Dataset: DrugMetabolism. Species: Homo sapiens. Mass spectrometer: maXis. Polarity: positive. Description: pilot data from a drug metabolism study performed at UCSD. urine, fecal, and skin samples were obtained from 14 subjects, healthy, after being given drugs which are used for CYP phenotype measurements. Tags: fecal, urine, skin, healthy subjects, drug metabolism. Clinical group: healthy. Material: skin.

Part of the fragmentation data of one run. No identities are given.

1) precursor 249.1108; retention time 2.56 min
m/z       Abund
117.0593  6
120.0810  7
128.0639  7
139.1248  6
143.0829  6
156.0603  9
160.0532  9
160.0759  6
169.1124  7
177.1026  8
187.0744  6
200.0913  7
201.1418  8
208.0987  6
216.0802  11
219.0942  8
240.1072  8
249.1122  100

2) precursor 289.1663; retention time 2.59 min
m/z       Abund
99.0833   64
118.0829  45
127.0705  63
143.0897  55
144.0950  51
156.1402  54
160.0994  95
182.0817  50
190.1079  66
193.1189  75
201.0939  74
209.0904  55
217.1220  49
226.1759  55
244.1834  70
245.0682  58
245.2160  54
253.1383  100

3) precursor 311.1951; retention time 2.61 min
m/z       Abund
151.0360  5
181.1320  6
187.1023  6
194.1333  6
209.1189  7
210.1171  7
230.1185  5
233.0759  5
253.0485  5
260.0708  7
261.1046  6
275.1607  9
293.1734  15
295.1376  7
299.0795  7
309.1276  12
309.1610  15
311.1953  100

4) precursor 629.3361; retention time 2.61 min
m/z       Abund
181.0470  11
193.1256  6
283.1475  8
311.1455  11
323.1412  9
337.1091  16
341.1587  6
369.1845  6
369.2329  9
445.1393  7
468.1773  7
509.1351  6
526.6742  6
585.2866  19
611.3108  15
627.3253  6
627.3464  6
629.3355  100

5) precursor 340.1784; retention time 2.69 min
m/z       Abund
89.0533   3
97.0230   3
105.0286  2
123.0792  2
137.0945  3
163.0723  8
181.0477  8
185.1207  3
211.1171  3
225.1144  4
267.1510  3
279.1568  3
283.1447  3
297.1033  3
321.1611  5
338.1077  21
338.1777  4
340.1785  100

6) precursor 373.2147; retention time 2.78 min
m/z       Abund
109.0965  11
119.0804  5
125.0571  4
133.0864  11
135.1138  10
136.1204  5
139.1104  5
144.0736  5
149.1331  4
155.0958  5
166.0882  8
175.1486  7
177.1107  8
188.0953  9
193.1566  28
211.1681  100
212.1635  6
371.1861  5

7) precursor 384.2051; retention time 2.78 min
m/z       Abund
80.0495   10
89.0540   13
99.0393   8
124.0752  5
133.0829  20
155.0957  19
156.0874  5
166.0895  4
177.1102  8
193.0863  5
204.0980  4
283.1196  6
289.0906  5
333.1723  4
381.6961  5
382.1879  17
382.2235  9
384.2068  100

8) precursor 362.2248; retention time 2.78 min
m/z       Abund
89.0548   100
102.0632  48
113.0572  23
123.0775  27
133.0848  59
135.1099  26
149.0969  23
165.1266  33
168.1095  48
177.1137  30
186.1148  25
191.1086  27
221.1355  52
229.0843  27
248.1065  28
327.2400  24
329.1667  44
347.1753  25

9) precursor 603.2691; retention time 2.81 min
m/z       Abund
209.0499  1
227.0579  4
245.0685  10
246.0717  1
263.0793  11
264.0805  2
307.1532  2
415.1645  100
416.1689  22
417.1690  4
419.1600  2
433.1751  5
434.1783  1

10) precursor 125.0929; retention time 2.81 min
m/z       Abund
81.0653   15
97.0457   4
97.0963   14
107.0782  6
125.0920  100

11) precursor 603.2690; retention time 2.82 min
m/z       Abund
181.0488  1
227.0596  6
228.0640  1
245.0676  9
246.0714  1
263.0788  11
291.1212  6
307.1516  2
337.1056  2
365.1335  1
415.1648  100
416.1075  1
416.1679  24
417.1738  2
419.1596  2
433.1776  4
457.1964  1
601.2046  1

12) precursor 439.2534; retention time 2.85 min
m/z       Abund
89.0565   100
133.0821  68
144.0751  54
146.0923  23
155.0974  13
163.0595  15
166.0878  77
177.1092  34
188.1021  70
199.1246  13
210.1183  39
232.1282  16
309.1875  14
347.1777  16
375.2065  11
417.2394  14
437.2090  51
437.2583  64

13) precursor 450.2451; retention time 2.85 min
m/z       Abund
89.0551   2
107.0658  1
133.0827  3
144.0739  2
161.0598  1
166.0888  1
187.1235  1
249.1059  1
267.1270  2
319.0981  2
430.2686  1
433.2569  1
433.9272  1
439.2480  3
447.2326  4
447.7372  5
448.2451  5
450.2438  100

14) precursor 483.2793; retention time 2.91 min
m/z       Abund
89.0551   88
133.0835  100
144.0743  81
166.0876  80
176.1158  8
177.1108  44
188.1040  67
199.0970  12
210.1152  38
221.1450  18
249.1151  10
254.1408  23
283.1189  8
283.1485  12
327.1175  11
480.2548  18
481.2495  38
481.2749  42

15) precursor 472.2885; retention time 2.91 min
m/z       Abund
80.0553   12
87.0381   31
89.0545   90
102.0631  21
124.0764  34
133.0539  17
133.0827  100
146.0934  16
155.0984  36
177.1104  57
221.1334  25
255.1692  11
276.1504  12
279.1365  13
323.1458  14
469.2744  42
470.2396  13
470.2868  32

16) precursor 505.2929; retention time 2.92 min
m/z       Abund
87.0392   17
89.0551   100
133.0825  95
134.0859  13
144.0743  51
166.0880  90
177.1097  47
188.1037  62
199.1215  12
210.1174  36
221.1371  32
232.1315  31
233.0794  16
254.1434  20
265.1681  19
502.2603  29
503.2385  12
505.2860  33

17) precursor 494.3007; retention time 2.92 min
m/z       Abund
89.0538   63
102.0623  17
123.0381  11
124.0763  18
133.0831  100
134.0901  12
146.0941  31
151.0378  13
155.0966  25
177.1111  76
199.1225  23
221.1408  10
233.0759  16
243.1455  14
281.1400  15
283.1491  33
491.2627  17
492.2678  18

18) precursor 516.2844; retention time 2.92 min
m/z       Abund
133.0837  4
166.0875  2
177.1102  2
188.1010  3
209.1516  2
210.1184  2
211.1631  3
233.0751  4
235.1490  2
305.1373  5
307.1557  6
505.2946  5
505.7933  2
513.2734  10
513.7771  6
514.1690  2
514.7765  4
516.2823  100

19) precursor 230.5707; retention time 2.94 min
m/z       Abund
105.0295  100
106.0327  11
118.9986  2
145.0156  3
149.0556  26
150.0610  19
155.1056  2
160.9887  17
163.0256  17
178.9974  25
181.0376  16
193.1197  4
197.0097  35
199.0079  2
207.0530  16
212.1027  3
215.0222  56
225.0623  19

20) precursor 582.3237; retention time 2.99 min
m/z       Abund
89.0545   16
133.0832  13
155.0943  3
166.0901  4
177.1106  15
188.1107  4
199.1274  5
221.1371  9
253.0782  3
305.1366  4
337.1025  10
365.1325  3
421.1499  3
571.8500  4
579.3151  8
579.8129  4
580.3173  8
582.3225  100

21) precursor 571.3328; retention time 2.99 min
m/z       Abund
89.0553   55
133.0839  33
166.0861  54
177.1103  16
178.1176  14
181.0479  15
182.0464  13
184.0770  14
188.1007  43
221.1352  20
232.1162  17
254.1372  19
309.1740  16
363.1797  29
365.1348  100
365.1944  17
568.3040  26
569.3136  58

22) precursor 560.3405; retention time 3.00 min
m/z       Abund
89.0541   39
102.0642  30
124.0773  14
133.0815  46
173.0783  13
177.1109  50
199.1237  28
221.1375  38
233.0784  21
247.0548  20
293.1295  14
335.1895  28
337.1050  100
338.1097  19
349.1649  21
349.1949  14
351.1736  67
351.2133  28

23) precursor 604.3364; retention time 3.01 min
m/z       Abund
89.0552   5
133.0822  5
166.0878  3
181.0495  4
188.1051  5
232.1287  3
265.1638  3
276.1622  3
289.1350  5
336.1953  3
337.1041  9
351.1724  4
393.1866  4
593.3504  6
601.3295  7
601.8488  3
602.3514  11
604.3339  100

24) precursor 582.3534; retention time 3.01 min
m/z       Abund
89.0543   39
102.0621  19
133.0841  67
155.1015  28
177.1091  100
199.1249  40
221.1398  41
243.1516  39
265.1640  34
267.1553  17
268.0693  19
337.1060  48
338.1165  19
339.1074  18
579.3072  23
579.3569  22
580.3033  20
580.3434  23

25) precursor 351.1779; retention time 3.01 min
m/z       Abund
109.0604  3
153.0837  3
169.0818  3
201.0363  3
220.1394  4
230.1525  3
235.0936  68
236.0943  8
252.0637  3
277.1019  4
293.1382  22
294.1366  7
306.1671  4
333.2177  4
334.2085  4
349.1639  24
349.2003  24
351.1791  100

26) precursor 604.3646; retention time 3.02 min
m/z       Abund
89.0547   91
117.0865  25
131.0692  16
133.0826  100
146.0925  19
155.0955  31
177.1092  91
199.1244  30
210.1115  19
221.1379  58
243.1499  19
277.1058  63
289.1373  19
305.1363  32
335.1822  21
337.1144  20
351.1775  31
601.8219  31

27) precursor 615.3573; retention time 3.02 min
m/z       Abund
133.0819  78
144.0740  72
166.0875  57
177.1107  37
181.0432  37
188.0999  81
221.1317  46
254.1446  71
277.1085  89
299.1790  39
305.1321  100
335.1821  56
337.0999  40
367.2159  39
405.1833  38
611.8245  57
612.3263  89
613.3601  61

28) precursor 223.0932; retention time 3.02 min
m/z       Abund
85.0591   9
133.0941  6
135.0411  7
136.0407  7
137.0566  8
149.1023  9
150.0580  9
165.0917  6
165.1265  7
176.1030  7
177.0818  6
181.0910  13
192.0901  9
205.0779  7
205.1260  7
207.0211  10
207.1327  6
223.0949  100

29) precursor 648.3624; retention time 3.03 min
m/z       Abund
89.0541   3
133.0848  3
144.0749  5
177.1162  5
277.1041  4
305.1350  10
335.1859  4
337.1041  39
338.1033  4
363.1743  3
422.1512  3
505.7018  3
637.3687  6
637.8806  4
645.3469  10
645.8853  7
646.3821  7
648.3605  100

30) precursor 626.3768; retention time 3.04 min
m/z       Abund
89.0559   5
133.0822  10
151.0412  2
177.1096  5
199.1260  2
245.9391  2
263.1739  2
265.1649  2
326.1088  2
337.1017  2
365.1312  2
540.9977  2
559.0170  5
622.0330  5
623.0308  100
623.3289  2
623.3806  2
624.0301  21

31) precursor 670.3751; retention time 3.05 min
m/z       Abund
89.0552   5
157.0982  4
181.0470  6
258.1013  3
271.1443  5
276.1574  5
309.1683  4
345.1240  3
346.2565  6
379.1721  4
387.2144  3
391.2095  3
455.2074  3
667.2819  4
667.3662  12
667.8958  13
668.3900  13
670.3726  100

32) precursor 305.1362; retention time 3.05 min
m/z       Abund
123.0798  4
123.1114  5
131.0488  6
147.0859  4
153.0837  4
167.1028  4
201.1632  3
218.0699  4
225.1163  3
256.1126  4
259.1990  4
263.1585  3
271.1377  4
271.1877  3
296.1171  3
303.1147  4
303.1893  7
305.1364  100

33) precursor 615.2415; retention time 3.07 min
m/z       Abund
233.0759  4
259.0952  5
259.1165  4
316.1124  10
317.1137  4
335.1734  6
337.1036  10
351.1376  4
389.1929  4
401.1147  5
543.2888  5
596.3109  5
612.3179  4
612.3538  4
613.2294  5
613.2620  5
613.3577  16
615.2434  100

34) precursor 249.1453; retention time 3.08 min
m/z       Abund
137.0960  2
141.0748  3
143.0686  3
145.0501  2
156.0411  2
181.0499  2
187.0784  2
189.0963  2
204.1324  2
212.0863  2
215.0966  3
225.8755  2
228.1003  3
233.1399  2
236.1048  2
237.0935  3
240.1157  2
249.1459  100

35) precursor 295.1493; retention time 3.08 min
m/z       Abund
95.0787   7
145.1016  8
149.0558  24
151.1078  8
169.0134  7
183.1370  8
203.0900  8
211.0898  30
215.0211  9
259.1823  13
263.1255  10
275.1306  11
276.1240  7
293.1121  8
293.1349  11
293.1720  29
293.2108  8
295.1516  100

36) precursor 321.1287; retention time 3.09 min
m/z       Abund
109.0946  2
110.0938  2
137.0918  3
141.0891  3
199.0946  2
199.1120  2
208.0927  3
224.1033  2
229.0833  5
234.1162  4
243.1061  3
247.0811  3
273.0713  2
281.1418  2
290.1310  2
319.1138  24
319.1624  11
321.1306  100

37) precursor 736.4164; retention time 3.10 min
m/z       Abund
141.0884  11
362.2139  11
363.1783  10
367.2103  15
377.2030  15
378.2333  9
391.2186  11
393.1801  9
399.1905  18
419.2088  13
421.2115  9
423.2183  13
425.2513  10
437.2585  15
461.1926  12
606.7769  10
733.9369  9
736.4140  100

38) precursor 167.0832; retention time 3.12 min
m/z       Abund
84.9509   18
95.0777   5
97.9840   8
105.0576  7
109.0574  5
118.9970  7
121.0926  7
139.0016  5
143.9946  9
149.0900  6
152.0386  17
152.0577  7
155.8553  8
157.0140  8
161.0032  8
163.0258  5
165.0703  7
167.0806  100

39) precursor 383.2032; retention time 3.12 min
m/z       Abund
95.0463   13
123.0385  89
125.0924  22
153.0915  21
167.0687  14
207.1026  17
209.1178  22
267.1153  15
267.1578  14
305.1421  13
309.1776  16
325.1450  13
337.1664  16
347.1171  13
365.2336  13
381.1887  87
381.2303  56
383.2083  100

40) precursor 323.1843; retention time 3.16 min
m/z       Abund
121.0975  7
123.0385  14
208.0881  8
221.0842  7
231.1076  8
249.1443  25
250.1457  9
261.1015  9
265.1514  13
266.1118  6
301.0615  6
304.1157  7
305.1147  7
306.2056  7
321.1190  7
321.1684  37
321.2091  12
323.1826  100

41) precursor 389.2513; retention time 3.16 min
m/z       Abund
155.1051  4
166.0939  4
195.0484  4
229.1020  5
234.1228  3
235.0944  5
275.1263  3
297.1734  4
309.1308  4
319.1051  3
335.2550  3
337.1005  5
351.1298  3
369.1302  4
369.2488  4
373.1796  4
387.1359  4
389.2513  100

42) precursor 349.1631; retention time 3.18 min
m/z       Abund
81.0670   2
149.0551  2
158.0527  2
199.0257  2
207.0942  6
207.1311  4
209.0799  2
233.0781  2
235.0956  2
250.0881  2
302.2096  3
303.1576  3
304.0983  2
332.1902  2
347.1098  3
347.1465  5
347.1777  11
349.1618  100

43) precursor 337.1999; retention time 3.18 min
m/z       Abund
123.0390  2
145.0465  2
149.0576  4
178.0840  2
185.0843  2
214.1146  2
224.0683  2
237.1153  2
261.0527  2
273.1054  2
276.1668  2
313.1224  2
319.1682  2
321.1639  2
335.1113  2
335.1804  34
335.2443  2
337.1982  100

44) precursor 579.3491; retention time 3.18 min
m/z       Abund
102.0629  19
144.0743  18
146.0916  21
155.0943  19
177.1021  27
229.0769  15
267.1549  22
315.1280  16
337.1009  41
337.1944  31
365.1320  16
365.1915  19
366.1534  19
367.1690  22
397.2601  20
577.2529  29
577.3224  83
579.3416  100

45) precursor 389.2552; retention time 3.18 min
m/z       Abund
149.0135  9
157.0821  10
172.1367  6
187.1006  10
197.1119  6
202.0876  8
209.1528  8
235.0853  6
273.0974  6
290.2167  5
293.1243  6
335.1888  9
337.1111  5
361.1226  7
369.1839  5
387.1428  10
387.2152  9
389.2517  100

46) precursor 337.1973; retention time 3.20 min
m/z       Abund
95.0450   2
118.0676  2
125.0909  3
185.1411  2
194.1255  3
195.0578  2
204.1463  2
210.1549  2
213.1003  2
242.1004  2
273.1832  2
293.1555  2
317.1748  2
320.1970  2
335.1430  10
335.1843  29
335.2218  5
337.1986  100

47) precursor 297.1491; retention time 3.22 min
m/z       Abund
111.0761  28
123.0747  40
153.0879  39
172.1290  37
179.1069  42
199.0656  31
202.0788  30
210.0791  24
214.1480  25
219.0806  45
220.0861  27
237.0908  87
247.0853  46
256.1137  24
277.2152  36
279.1342  100
281.1788  27
295.1555  59

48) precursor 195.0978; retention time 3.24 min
m/z       Abund
93.0664   12
96.0841   6
124.0487  7
134.0641  7
135.0769  7
136.0804  7
149.0959  8
159.1102  5
172.9776  7
195.0994  100

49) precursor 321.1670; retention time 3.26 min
m/z       Abund
125.0552  9
131.0804  4
191.9669  4
203.0691  15
213.0925  4
214.0858  4
219.0978  5
243.1362  5
245.0782  7
246.1088  5
253.0733  4
257.1531  4
261.1047  8
290.1672  5
304.1810  6
319.1446  21
319.1841  6
321.1664  100

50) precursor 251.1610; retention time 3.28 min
m/z       Abund
105.0281  4
110.9494  4
138.1299  4
150.0988  5
155.1129  8
165.0838  3
167.1018  4
179.0838  5
185.1079  4
189.0611  8
193.0893  5
198.1313  4
219.8127  5
229.0721  4
230.1097  4
241.0625  4
247.2124  3
251.1598  100

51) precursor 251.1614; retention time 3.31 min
m/z       Abund
95.0489   5
95.0795   5
160.1222  3
165.1196  5
169.0580  5
171.0512  5
191.0791  5
195.0229  3
204.1372  4
205.0800  4
207.1129  4
217.1717  3
230.1586  4
231.2714  4
238.1221  5
240.0783  3
241.0891  4
251.1609  100

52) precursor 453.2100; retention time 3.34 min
m/z       Abund
99.0725   3
225.1111  5
238.1511  3
265.1072  6
283.3532  3
293.1252  3
309.1637  3
335.1829  24
336.1826  3
337.1866  3
375.2203  4
377.1895  6
393.2242  14
417.2295  3
433.2566  3
450.2629  3
451.2690  100
453.2097  58

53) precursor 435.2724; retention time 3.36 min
m/z       Abund
186.0961  3
197.0913  3
213.1220  4
221.0776  3
227.1251  4
235.0861  3
235.1313  3
245.1324  3
276.1979  3
319.1447  3
321.1700  3
335.1807  3
401.2232  6
402.2147  3
417.2552  3
433.2216  16
433.2638  14
435.2708  100

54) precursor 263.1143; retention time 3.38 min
m/z       Abund
75.0366   2
181.0821  1
261.1083  100
263.1134  32

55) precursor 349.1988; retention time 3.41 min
m/z       Abund
86.0912   1
99.0383   1
109.0977  1
127.1005  1
139.1074  2
155.1059  2
173.1155  1
195.0490  1
233.1079  2
251.1228  1
264.1334  1
277.2135  2
296.2360  1
333.1685  1
347.1070  2
347.1469  16
347.1844  4
349.1985  100

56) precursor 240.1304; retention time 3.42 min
m/z       Abund
99.0756   1
105.0290  20
106.0313  1
117.0868  11
123.0399  3
163.0730  100
164.0768  9

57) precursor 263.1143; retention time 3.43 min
m/z       Abund
139.0727  2
251.0000  2
261.1087  100
263.1147  32

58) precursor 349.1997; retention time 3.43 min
m/z       Abund
149.0563  3
173.1134  2
177.0888  2
190.0937  2
193.0650  2
193.1199  3
233.1174  3
245.1542  2
249.1162  2
253.0206  3
258.1020  5
261.0059  3
295.2235  3
333.2023  3
347.1078  5
347.1448  16
347.2072  3
349.1999  100

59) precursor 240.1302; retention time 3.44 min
m/z       Abund
105.0294  20
106.0322  1
117.0873  14
123.0410  2
163.0730  100
164.0765  9

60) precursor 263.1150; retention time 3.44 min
m/z       Abund
140.0748  2
261.1097  100
263.1147  28

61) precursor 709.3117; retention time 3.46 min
m/z       Abund
105.0650  7
215.1434  8
261.1008  7
365.1369  20
389.2034  8
455.2351  7
469.1657  12
471.1879  100
471.2448  11
471.2838  8
472.1890  20
474.2208  8
475.2450  7
484.8885  9
505.7457  7
705.4280  11
707.3383  11
707.3980  20

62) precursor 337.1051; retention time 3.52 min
m/z       Abund
99.0379   1
101.0598  1
111.0850  1
184.1474  1
207.0797  1
211.0392  1
211.0915  1
244.0848  1
251.1068  1
254.1185  1
283.0643  1
313.0692  1
318.1428  1
319.1674  1
335.1500  1
335.1781  4
335.2188  5
337.1045  100

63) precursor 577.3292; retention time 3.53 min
m/z       Abund
227.1246  8
261.1080  58
262.1165  9
267.1633  9
297.1697  9
305.1325  7
337.1034  100
338.1059  29
355.2111  12
365.1405  16
366.1335  6
393.2301  6
417.1871  8
464.2684  7
521.2721  9
561.3351  8
575.3224  38
577.3315  80

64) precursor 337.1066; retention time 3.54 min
m/z       Abund
112.0765  1
135.0786  1
143.1052  1
196.0934  1
197.1142  1
221.0675  1
233.1271  1
246.1016  1
248.2078  1
255.9836  1
273.1126  1
284.0395  1
300.0993  2
334.1678  1
335.1184  2
335.1793  4
335.2199  13
337.1052  100

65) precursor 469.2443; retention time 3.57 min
m/z       Abund
99.0382   10
123.0371  9
125.0932  11
153.0518  9
244.1710  9
259.0925  11
261.1049  32
267.1254  10
281.0837  9
333.1175  11
413.1936  9
433.2936  9
451.3036  14
455.2910  10
466.2439  10
467.2241  75
467.2672  64
469.2426  100

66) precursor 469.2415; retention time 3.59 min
m/z       Abund
99.0378   18
123.0382  13
137.0942  12
143.1063  11
193.1055  12
233.0784  24
235.0642  10
261.1045  21
267.1592  12
271.1463  13
323.2018  11
377.0458  10
385.1863  14
399.1165  10
466.2744  18
467.2246  54
467.2637  79
469.2374  100

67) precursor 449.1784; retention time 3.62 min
m/z       Abund
125.0933  5
133.0617  22
191.1031  4
227.1340  7
241.1419  14
245.1396  4
259.1568  9
271.2095  4
297.1276  4
333.0905  5
411.2386  5
412.2449  5
429.2155  4
429.2491  19
430.2424  5
447.2441  15
447.2689  17
449.1784  100

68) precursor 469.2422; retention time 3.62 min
m/z       Abund
123.0362  8
155.0961  5
165.0870  7
183.0987  5
197.1163  5
233.0826  7
243.1120  5
261.1116  19
263.1643  5
265.1439  6
303.1957  5
310.1326  6
351.2013  5
371.2386  7
450.2836  7
466.2441  10
467.2594  12
469.2437  100

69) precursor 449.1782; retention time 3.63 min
m/z       Abund
105.0667  1
133.0603  3
205.0845  2
227.1251  2
233.0787  1
241.1442  4
245.1431  1
259.1544  1
307.1451  1
333.0965  4
391.2117  2
411.2392  4
429.2466  8
446.3109  1
447.1965  3
447.2354  8
447.2726  4
449.1786  100

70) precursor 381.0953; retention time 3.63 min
m/z       Abund
135.0734  4
149.0605  5
153.0881  4
175.1076  4
193.1174  4
207.0990  3
233.0782  43
249.1349  3
299.1464  6
315.0392  3
317.1938  4
347.2558  4
351.1757  4
361.2806  4
361.6729  4
379.1749  6
379.2115  14
381.0962  100

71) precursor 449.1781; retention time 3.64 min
m/z       Abund
133.0609  1
227.1329  1
233.0763  3
242.1420  2
245.1388  1
249.1454  1
279.1610  2
333.0916  4
373.1320  1
411.2451  2
429.2515  2
433.2625  1
446.2216  1
446.2530  1
446.3202  1
447.2317  8
447.2695  4
449.1788  100

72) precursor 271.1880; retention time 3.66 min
m/z       Abund
93.0282   7
107.0817  6
150.0588  7
153.1254  7
171.1097  7
198.1201  7
215.0587  7
216.1758  8
227.1998  7
230.1111  7
234.1211  12
235.1691  7
251.1996  9
252.1972  11
253.1099  7
255.1441  8
261.1045  7
271.1877  100

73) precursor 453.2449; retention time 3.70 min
m/z       Abund
133.0972  5
173.1203  5
209.1117  13
227.1282  7
259.1296  5
261.1130  5
265.1410  6
287.1198  7
323.1888  5
333.1651  5
334.1217  6
368.0783  5
450.1826  8
450.2612  7
451.1846  6
451.2237  15
451.2715  56
453.2465  100

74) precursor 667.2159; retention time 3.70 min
m/z       Abund
337.1025  64
337.1837  11
338.1121  11
351.1768  7
353.0983  100
353.1972  14
354.1048  25
355.2072  8
369.2284  7
371.1522  7
465.1797  7
502.2471  9
549.2251  12
664.3573  12
664.8682  7
665.3060  16
665.3822  40
665.4429  26
